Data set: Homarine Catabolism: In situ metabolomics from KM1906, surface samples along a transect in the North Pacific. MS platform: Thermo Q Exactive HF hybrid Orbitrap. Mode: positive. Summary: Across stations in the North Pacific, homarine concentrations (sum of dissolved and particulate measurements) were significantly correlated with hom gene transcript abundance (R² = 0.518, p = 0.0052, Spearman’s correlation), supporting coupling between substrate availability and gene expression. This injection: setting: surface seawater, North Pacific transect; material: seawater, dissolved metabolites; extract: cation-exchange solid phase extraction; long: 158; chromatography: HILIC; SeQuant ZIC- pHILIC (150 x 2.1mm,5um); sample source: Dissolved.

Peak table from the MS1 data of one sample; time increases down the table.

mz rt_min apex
158.081 2.58 3.9e4
343.155 2.58 2.0e4
355.935 2.58 1.7e4
482.406 2.58 1.7e4
163.039 2.58 1.6e4
159.065 2.58 1.6e4
360.249 2.60 6.6e4
334.945 2.62 1.7e4
60.082 2.62 1.5e4
184.061 2.63 1.8e4
422.870 2.63 1.6e4
416.374 2.63 1.5e4
192.096 2.65 6.5e4
84.056 2.65 4.7e4
313.178 2.65 3.0e4
227.347 2.65 2.1e4
261.144 2.65 1.9e4
358.236 2.66 3.0e4
193.102 2.66 2.6e4
75.094 2.66 2.5e4
328.165 2.66 1.5e4
315.191 2.68 6.7e4
140.071 2.68 1.6e4
123.056 2.71 3.6e4
226.054 2.72 2.9e4
182.118 2.74 1.6e4
115.051 2.74 1.6e4
288.113 2.76 2.6e4
478.866 2.76 2.2e4
124.097 2.76 1.9e4
401.888 2.76 1.5e4
151.112 2.77 1.5e4
131.090 2.79 1.6e4
85.077 2.82 7.3e4
96.056 2.82 4.6e4
85.052 2.82 2.5e4
120.081 2.82 1.8e4
69.045 2.83 4.3e4
110.072 2.83 3.2e4
105.070 2.83 1.6e4
106.066 2.83 1.6e4
136.103 2.83 1.5e4
709.516 2.85 1.9e4
302.306 2.85 1.7e4
384.146 2.85 1.6e4
105.045 2.86 3.8e4
97.051 2.86 1.9e4
259.022 2.86 1.8e4
264.160 2.86 1.6e4
136.062 2.86 1.5e4
191.013 2.88 2.5e4
227.201 2.88 1.5e4
73.040 2.89 1.6e4
211.200 2.91 1.9e4
134.097 2.91 1.8e4
322.911 2.91 1.8e4
140.082 2.91 1.7e4
84.081 2.93 2.4e4
193.095 2.93 2.0e4
521.359 2.94 2.2e4
227.345 2.94 2.1e4
275.278 2.94 1.9e4
389.090 2.94 1.7e4
216.066 2.96 7.0e4
474.894 2.96 3.0e4
261.144 2.96 2.0e4
304.249 2.96 1.7e4
428.276 2.96 1.6e4
381.385 2.97 1.7e4
100.040 2.97 1.6e4
350.327 2.97 1.6e4
65.027 2.99 1.6e4
297.042 2.99 1.6e4
154.032 2.99 1.5e4
158.097 3.00 2.2e4
464.374 3.00 1.7e4
367.094 3.02 4.7e4
170.118 3.02 3.8e4
250.051 3.02 3.3e4
126.075 3.02 1.8e4
196.081 3.02 1.6e4
139.087 3.02 1.5e4
235.081 3.04 3.6e4
153.058 3.04 2.2e4
147.077 3.04 2.1e4
438.380 3.04 2.0e4
243.207 3.04 1.9e4
552.872 3.04 1.7e4
275.176 3.04 1.6e4
176.043 3.05 1.8e4
198.149 3.05 1.8e4
382.131 3.07 1.5e4
227.341 3.08 1.8e4
115.076 3.08 1.7e4
233.186 3.10 2.4e4
218.212 3.10 2.3e4
213.094 3.10 1.5e4
134.090 3.10 1.5e4
190.050 3.11 6.4e4
416.374 3.11 1.9e4
